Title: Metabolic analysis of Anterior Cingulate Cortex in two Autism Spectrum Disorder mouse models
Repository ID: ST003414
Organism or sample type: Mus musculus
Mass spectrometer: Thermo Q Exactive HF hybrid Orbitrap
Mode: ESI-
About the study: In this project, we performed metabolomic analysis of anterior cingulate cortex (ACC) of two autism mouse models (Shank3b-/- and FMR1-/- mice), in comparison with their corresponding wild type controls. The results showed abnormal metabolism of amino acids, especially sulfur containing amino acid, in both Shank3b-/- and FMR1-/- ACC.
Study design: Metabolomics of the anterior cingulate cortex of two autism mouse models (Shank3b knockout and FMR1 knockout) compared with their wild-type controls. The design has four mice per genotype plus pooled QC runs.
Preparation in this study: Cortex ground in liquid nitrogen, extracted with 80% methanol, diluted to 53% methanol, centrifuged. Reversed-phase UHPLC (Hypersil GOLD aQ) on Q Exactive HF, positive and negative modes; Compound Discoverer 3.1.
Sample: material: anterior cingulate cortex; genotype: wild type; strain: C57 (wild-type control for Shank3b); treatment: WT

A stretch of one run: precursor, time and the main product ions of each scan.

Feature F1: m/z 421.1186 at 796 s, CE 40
peaks = [
    (73.0264,16),
    (233.9111,23),
    (234.9204,20),
    (237.8700,36),
    (251.9245,20),
    (337.9901,16),
    (400.1509,17),
    (406.0934,17),
    (421.1186,100)
]

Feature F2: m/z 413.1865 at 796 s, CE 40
peaks = [
    (154.9475,25),
    (168.9634,100),
    (198.9512,5),
    (290.7848,4),
    (302.3058,5),
    (381.1599,5),
    (413.1882,13)
]

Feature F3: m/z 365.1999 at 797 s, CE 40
peaks = [
    (77.1023,25),
    (120.9771,100),
    (138.9875,25),
    (142.9255,26),
    (149.1380,27),
    (302.2777,52),
    (302.3110,45)
]

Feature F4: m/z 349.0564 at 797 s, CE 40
peaks = [
    (68.9851,36),
    (142.9254,75),
    (218.0316,100),
    (302.2862,62),
    (331.0468,39),
    (331.2184,47)
]

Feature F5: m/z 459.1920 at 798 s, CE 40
peaks = [
    (76.1002,25),
    (109.8551,26),
    (154.9477,100),
    (172.9615,34),
    (183.1283,27),
    (399.1663,57),
    (400.1329,30),
    (420.4117,28),
    (446.2152,30)
]

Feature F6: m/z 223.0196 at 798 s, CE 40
peaks = [
    (55.9594,10),
    (89.0026,17),
    (180.8459,10),
    (193.2308,10),
    (223.0203,100)
]

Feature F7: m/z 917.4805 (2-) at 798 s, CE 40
peaks = [
    (147.0856,14),
    (190.3403,16),
    (230.9013,16),
    (282.7205,16),
    (290.0880,25),
    (400.6475,16),
    (578.6378,17),
    (783.9265,18),
    (917.4712,100),
    (1033.6263,17),
    (1734.2598,18)
]

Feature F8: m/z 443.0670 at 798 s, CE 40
peaks = [
    (55.0406,60),
    (101.1385,87),
    (150.9279,78),
    (177.9045,100),
    (265.0220,78)
]

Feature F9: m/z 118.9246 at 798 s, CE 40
peaks = [
    (57.0217,1),
    (99.9260,2),
    (101.9242,3),
    (118.9246,100)
]

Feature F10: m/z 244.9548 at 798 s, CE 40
peaks = [
    (142.9253,100),
    (143.9254,6),
    (244.9552,48)
]

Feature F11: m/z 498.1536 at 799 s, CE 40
peaks = [
    (132.9654,18),
    (213.0164,16),
    (302.2960,55),
    (378.0363,20),
    (414.1362,30),
    (438.1341,54),
    (456.1430,100)
]

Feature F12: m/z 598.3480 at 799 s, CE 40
peaks = [
    (96.0100,59),
    (128.0362,63),
    (157.0295,46),
    (199.0741,59),
    (201.0199,45),
    (470.7141,60),
    (596.4772,48),
    (598.3428,100)
]
